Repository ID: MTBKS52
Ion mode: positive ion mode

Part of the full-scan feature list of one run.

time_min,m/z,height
5.61,100.512,1.0e1
5.61,493.148,1.0e2
5.62,468.237,5.1e1
5.63,497.221,3.6e1
5.64,681.187,3.0e1
5.64,744.239,2.4e1
5.64,110.017,2.1e1
5.66,563.287,7.4e1
5.67,563.300,7.0e1
5.67,141.969,5.1e1
5.67,769.228,4.4e1
5.67,115.963,1.2e1
5.68,405.131,6.1e1
5.68,111.024,5.3e1
5.69,739.216,9.6e1
5.69,112.014,3.1e1
5.70,877.240,1.7e1
5.71,128.957,6.0e1
5.71,671.205,4.8e1
5.71,172.005,1.8e1
5.72,711.213,7.9e1
5.72,495.165,1.9e1
5.74,772.244,9.0e1
5.74,285.180,5.9e1
5.74,111.019,5.4e1
5.78,271.199,5.1e1
5.83,111.984,2.2e1
5.83,141.965,5.6e1
5.84,1050.970,1.9e1
5.86,113.968,8.2e1
5.86,110.018,1.8e1
5.87,1294.394,1.2e1
5.89,171.150,2.5e1
5.89,139.043,8.3e1
5.89,1707.699,7.0e1
5.90,1151.687,1.4e1
5.91,1469.554,8.9e1
5.91,1286.339,5.5e1
5.91,831.256,5.3e1
5.93,1707.417,4.1e1
5.93,110.023,1.7e1
5.94,1708.602,3.8e1
5.95,128.957,6.1e1
5.98,687.209,6.9e1
5.98,112.017,3.4e1
5.98,493.132,1.7e1
5.98,154.995,1.6e1
5.99,158.969,1.2e2
5.99,110.020,1.7e1
6.00,211.138,9.4e1
6.00,1123.630,1.9e1
6.01,111.982,1.8e1
6.01,925.366,1.2e1
6.04,130.972,7.2e1
6.05,186.961,3.6e1
6.05,112.010,2.1e1
6.05,631.172,9.4e1
6.06,776.243,5.7e1
6.10,1318.914,1.1e1
6.11,130.970,7.1e1
6.12,110.020,1.7e1
6.12,143.956,9.1e0
6.13,1464.322,3.4e1
6.13,509.155,2.4e1
6.13,630.126,2.3e1
6.13,112.015,2.3e1
6.14,114.973,2.1e1
6.18,111.021,6.8e1
6.18,128.957,6.6e1
6.19,114.970,1.1e1
6.20,117.936,1.1e1
6.21,659.217,5.7e1
6.21,342.325,5.5e1
6.22,643.205,3.6e1
6.22,479.135,1.6e1
6.23,255.031,1.9e1
6.23,269.176,1.3e1
6.24,112.960,1.5e1
6.26,111.983,2.4e1
6.27,689.226,1.3e2
6.27,186.962,3.9e1
6.27,817.219,1.4e1
6.28,711.205,2.7e1
6.29,527.179,1.3e1
6.29,1028.346,9.1e0
6.31,100.511,1.5e1
6.32,763.296,1.1e1
6.33,481.319,9.5e1
6.33,141.965,4.8e1
6.33,215.166,3.2e1
6.35,1461.215,2.1e1
6.38,100.508,1.5e1
6.39,1123.000,1.5e1
6.39,156.966,1.3e1
6.42,112.962,1.6e1
6.45,729.219,1.1e2
6.45,186.961,4.4e1
6.46,115.970,2.2e1
6.47,100.514,1.3e1
6.47,139.025,1.1e1
6.48,166.093,4.5e1
6.49,894.229,1.4e1
6.49,111.985,3.2e1
6.49,1469.213,1.2e1
6.50,169.978,1.9e1
6.50,139.993,1.4e1
6.51,141.968,5.2e1
6.52,894.524,1.2e1
6.53,110.019,2.6e1
6.53,100.508,1.5e1
6.55,128.953,5.5e1
6.56,806.074,8.5e0
6.57,139.991,1.5e1
6.58,115.963,1.7e1
6.59,114.972,1.3e1
6.60,568.309,1.8e1
6.61,186.964,4.7e1
6.62,567.319,4.5e1
6.62,301.258,3.6e1
6.64,764.417,3.9e1
6.64,801.263,1.9e1
6.65,171.990,1.3e1
6.67,111.985,2.5e1
6.68,130.972,7.7e1
6.70,114.970,1.4e1
6.70,126.966,9.1e0
6.71,141.965,6.1e1
6.71,317.254,2.2e1
6.71,111.529,8.4e0
6.71,112.024,2.6e1
6.73,113.967,7.6e1
6.74,113.017,9.1e0
6.76,186.962,3.9e1
6.76,137.990,9.1e0
6.78,112.017,4.5e1
6.78,110.018,2.2e1
6.78,313.296,9.1e0
6.80,186.965,5.0e1
6.82,112.961,1.3e1
6.82,126.962,9.1e0
6.82,615.162,6.5e0
6.84,128.957,7.8e1
6.85,169.982,1.9e1
6.86,141.967,5.6e1
6.86,139.990,2.3e1
6.87,113.968,7.6e1
6.87,1463.867,2.0e1
6.87,114.971,1.5e1
6.90,159.973,1.4e1
6.91,186.966,5.6e1
6.91,100.506,1.4e1
6.93,130.968,6.9e1
6.93,110.021,2.7e1
6.94,115.969,2.0e1
6.95,111.983,2.3e1
6.96,159.966,1.6e1
6.97,621.281,2.1e1
6.98,291.187,1.9e1
6.98,600.320,5.5e1
6.98,616.285,3.2e1
7.00,563.292,2.5e1
7.00,622.313,1.3e1
7.01,211.147,1.6e1
7.01,114.071,1.1e1
7.02,186.964,4.8e1
7.02,110.022,2.8e1
7.03,149.962,1.0e1
7.04,141.962,6.3e1
7.04,111.525,1.0e1
7.06,333.101,7.8e1
7.06,234.042,1.3e1
7.07,714.070,1.0e2
7.07,185.006,1.2e1
7.08,128.955,7.1e1
7.09,230.067,1.6e1
7.10,112.516,1.0e1
7.13,1464.307,2.6e1
7.13,110.018,2.0e1
7.14,107.086,2.2e1
7.14,706.372,2.2e1
7.14,622.440,1.9e1
7.15,257.196,1.1e2
7.15,213.157,1.0e2
7.15,159.122,7.4e1
7.15,716.387,5.8e1
7.15,133.106,5.2e1
7.15,328.266,2.9e1
7.15,424.170,2.8e1
7.15,247.221,1.4e1
7.15,385.158,1.3e2
7.15,311.233,7.8e1
7.15,603.424,7.4e1
7.15,708.378,7.0e1
7.15,621.445,6.4e1
7.15,709.393,5.1e1
7.15,1091.539,4.9e1
7.15,693.382,2.5e1
7.15,223.142,1.7e1
7.15,179.155,1.5e1
7.16,346.267,9.9e1
